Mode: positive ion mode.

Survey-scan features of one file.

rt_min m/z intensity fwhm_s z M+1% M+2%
2.69 521.084 1.4e6 30 1 29 7
2.69 519.184 6.4e5 43 1 19 -
2.71 507.113 6.3e5 49 - - -
2.74 228.048 1.3e6 34 1 8 -
2.81 475.086 1.2e6 116 - - -
2.84 188.055 4.4e6 35 1 7 -
2.84 206.066 1.4e6 29 1 7 -
2.84 134.081 1.1e6 27 1 5 -
2.84 155.082 7.6e5 35 1 9 -
2.84 157.061 7.4e5 29 1 7 -
2.89 410.109 1.6e6 33 1 15 -
2.91 442.136 2.2e6 26 1 16 4
2.91 123.055 8.1e5 23 1 9 -
2.91 90.055 7.0e5 23 - - -
2.91 447.091 5.8e5 26 - - -
2.91 256.093 5.0e5 26 1 11 -
2.99 346.076 8.7e5 23 1 14 -
3.01 192.087 1.9e6 27 1 8 -
3.04 144.982 6.8e5 313 - - -
3.14 346.093 6.9e5 12 1 12 -
3.17 187.071 2.1e6 36 1 8 -
3.17 201.087 1.6e6 39 - - -
3.17 430.098 1.4e6 11 1 16 -
3.17 381.131 1.1e6 11 1 14 -
3.17 484.164 6.7e5 11 1 22 -
3.19 326.125 2.5e7 15 1 11 2
3.19 325.129 6.2e6 15 - - -
3.19 288.119 4.5e6 29 1 12 -
3.19 309.098 3.3e6 17 1 11 2
3.19 272.060 1.4e6 33 - - -
3.19 331.080 1.1e6 17 1 10 -
3.19 367.151 7.6e5 11 - - -
3.19 429.102 7.2e5 11 - - -
3.19 308.102 6.9e5 14 - - -
3.22 311.073 9.4e5 27 - - -
3.24 289.091 2.2e6 29 1 12 63
3.24 127.039 1.3e6 30 - - -
3.29 354.120 5.3e6 21 1 12 3
3.29 169.061 2.8e6 29 1 7 -
3.29 353.123 1.4e6 21 - - -
3.32 359.075 6.3e5 21 1 16 -
3.34 185.092 1.7e7 33 1 8 1
3.34 205.082 1.6e6 42 - - -
3.34 343.130 9.1e5 29 - - -
3.37 113.071 9.5e6 21 1 5 -
3.37 170.081 2.1e6 26 1 10 -
3.37 95.060 5.4e5 23 - - -
3.39 167.082 8.8e5 32 1 9 -
3.39 232.154 6.4e5 27 1 15 -
3.42 127.087 8.1e5 24 1 7 -
3.57 170.045 2.0e6 42 - - -
3.67 338.125 5.5e5 20 1 14 -
3.82 180.087 6.1e7 43 1 7 1
3.82 162.076 8.8e5 45 - - -
3.87 157.097 4.4e6 12 1 8 -
3.97 125.071 1.2e6 15 1 9 -
3.99 343.113 9.2e5 51 - - -
3.99 130.050 9.2e5 24 - - -
4.02 143.082 2.0e7 21 1 7 1
4.02 136.062 1.1e6 21 1 6 -
4.04 487.145 2.0e6 42 - - -
4.04 387.070 9.6e5 45 1 15 -
4.07 488.142 8.2e6 46 1 17 -
4.07 470.131 5.8e6 148 1 17 -
4.07 456.115 5.2e6 48 1 16 -
4.07 455.119 1.3e6 46 - - -
4.07 505.168 5.1e5 36 1 16 -
4.09 382.115 6.5e6 42 1 14 3
4.09 217.082 3.8e6 28 1 9 -
4.09 438.104 2.0e6 58 1 16 -
4.09 381.118 1.6e6 39 - - -
4.09 493.097 1.5e6 49 - - -
4.09 469.134 1.4e6 87 - - -
4.09 461.070 5.4e5 58 1 20 -
4.09 437.108 5.3e5 51 - - -
4.12 335.106 1.2e6 57 - - -
4.12 199.071 1.2e6 30 1 10 -
4.12 442.136 5.4e5 55 1 19 -
4.17 173.092 5.9e5 25 - - -
4.19 257.077 1.4e6 46 - - -
4.22 426.105 2.3e6 24 1 15 -
4.22 425.108 5.6e5 22 - - -
4.24 117.085 4.4e6 12 1 4 -
4.24 398.109 2.5e6 42 - - -
4.24 129.105 1.2e6 4 - - -
4.24 475.050 9.1e5 37 1 21 -
4.24 397.113 6.5e5 42 - - -
4.29 289.055 8.5e6 34 1 13 2
4.34 470.095 6.3e6 31 1 18 5
4.34 469.098 1.7e6 30 - - -
4.37 220.118 2.3e6 46 1 10 -
4.37 511.121 6.3e5 27 - - -
4.42 175.110 3.8e6 9 - - -
4.42 240.071 1.6e6 31 - - -
4.42 245.027 7.5e5 40 - - -
4.44 786.599 2.0e6 60 - - -
4.44 628.174 1.4e6 19 1 22 10
4.44 782.568 9.4e5 58 1 55 -
4.44 618.146 8.7e5 19 1 25 -
4.44 409.113 6.2e5 66 - - -
4.47 760.583 3.2e6 60 1 46 -
4.47 732.553 1.2e6 58 1 42 27
4.47 424.125 1.0e6 36 - - -
4.47 758.568 9.7e5 60 - - -
4.47 440.120 9.2e5 40 1 19 -
4.49 166.086 2.2e7 25 1 11 -
4.49 120.081 8.1e6 24 1 8 -
4.49 172.106 2.0e6 24 1 5 -
4.49 201.087 1.8e6 48 1 11 -
4.49 464.161 1.6e6 22 - - -
4.49 810.599 1.2e6 58 1 53 -
4.49 808.584 1.0e6 58 1 60 -
4.49 454.134 9.0e5 24 1 24 -
4.49 789.618 5.7e5 60 - - -
4.51 129.105 1.9e7 24 - - -
4.51 175.110 4.0e6 18 - - -
4.51 148.061 2.0e6 19 - - -
4.51 128.101 1.7e6 22 - - -
4.56 176.114 4.5e7 25 1 0 -
4.56 586.200 1.1e6 27 1 13 -
4.56 126.101 8.7e5 21 - - -
4.56 576.173 6.0e5 27 1 33 -
4.59 206.066 2.6e6 124 1 8 -
4.59 410.109 2.3e6 64 - - -
4.61 428.120 7.1e6 49 1 16 4
4.61 427.124 1.8e6 49 - - -
4.81 148.061 2.8e6 51 - - -
4.81 231.097 5.9e5 33 - - -
4.84 273.119 8.2e5 27 - - -
4.86 132.102 1.9e6 4 - - -
4.86 433.076 1.8e6 60 1 15 4
4.89 304.114 5.5e5 27 - - -
4.91 132.102 6.0e6 5 - - -
4.96 247.092 1.0e6 30 1 12 -
5.01 139.119 7.2e6 4 - - -
5.01 86.096 2.3e6 9 - - -
5.01 155.082 9.0e5 30 1 8 -
5.06 173.092 2.6e7 24 1 8 1
5.06 132.102 1.7e7 9 - - -
5.09 542.189 1.9e6 30 1 22 5
5.09 129.066 1.5e6 23 1 6 -
5.09 111.055 1.2e6 23 1 7 -
5.09 549.207 9.1e5 29 1 15 -
5.11 584.199 7.0e5 47 - - -
5.16 132.102 1.9e7 11 - - -
5.16 308.097 8.1e5 39 - - -
5.19 139.119 1.4e7 17 - - -
5.19 524.178 9.3e5 41 - - -
5.31 326.125 6.0e5 18 - - -
5.36 289.091 8.2e5 52 1 13 -
5.46 132.102 1.7e7 14 - - -
5.46 204.123 1.3e6 26 1 11 -
5.46 120.066 1.2e6 64 - - -
5.54 132.102 2.3e7 4 - - -
5.59 86.096 5.6e6 42 - - -
5.61 120.066 2.9e6 9 - - -
5.61 190.082 1.1e6 33 - - -
5.66 304.150 4.5e6 27 1 12 2
5.66 311.167 2.2e6 27 1 7 -
5.69 132.102 2.5e7 21 1 7 1
5.69 139.119 1.8e7 24 - - -
5.69 92.110 3.3e6 33 - - -
5.69 162.076 1.3e6 36 - - -
5.69 263.076 1.0e6 31 1 11 -
5.69 138.116 8.1e5 54 - - -
5.74 231.097 5.9e5 49 - - -
5.76 86.096 6.1e6 16 1 6 -
5.81 102.055 6.4e6 9 - - -
5.84 124.087 7.0e5 184 - - -
5.89 173.056 8.7e6 36 1 7 1
5.89 205.082 1.6e6 103 - - -
5.89 231.109 1.2e6 22 1 9 -
5.89 131.082 1.0e6 42 1 8 -
5.89 195.038 8.6e5 34 - - -
5.89 100.112 7.5e5 97 - - -
5.91 120.066 1.4e7 13 - - -
5.91 102.055 1.2e7 6 - - -
5.91 277.102 7.0e5 22 1 27 -
5.91 224.076 6.8e5 69 - - -
5.96 292.114 5.1e6 21 1 11 2
5.96 328.120 1.1e6 18 1 6 6
5.96 233.077 1.1e6 45 - - -
5.96 216.134 8.5e5 22 - - -
5.96 322.106 6.4e5 16 1 15 -
5.96 428.084 6.1e5 10 - - -
5.99 205.097 3.2e6 24 1 13 -
5.99 188.071 3.2e6 22 1 12 -
5.99 158.068 7.2e5 28 - - -
5.99 84.044 5.7e5 37 - - -
6.01 156.072 1.6e7 28 - - -
6.01 150.058 6.5e6 16 1 7 6
6.01 109.063 7.0e5 27 - - -
6.01 199.108 6.5e5 24 - - -
6.03 102.055 2.0e7 12 1 4 2
6.03 138.049 4.7e6 25 - - -
6.03 104.071 6.1e5 174 - - -
6.03 512.142 5.4e5 49 1 19 -
6.06 133.032 2.9e6 27 1 6 -
6.06 155.069 7.6e5 25 - - -
6.08 120.066 1.7e7 18 1 5 1
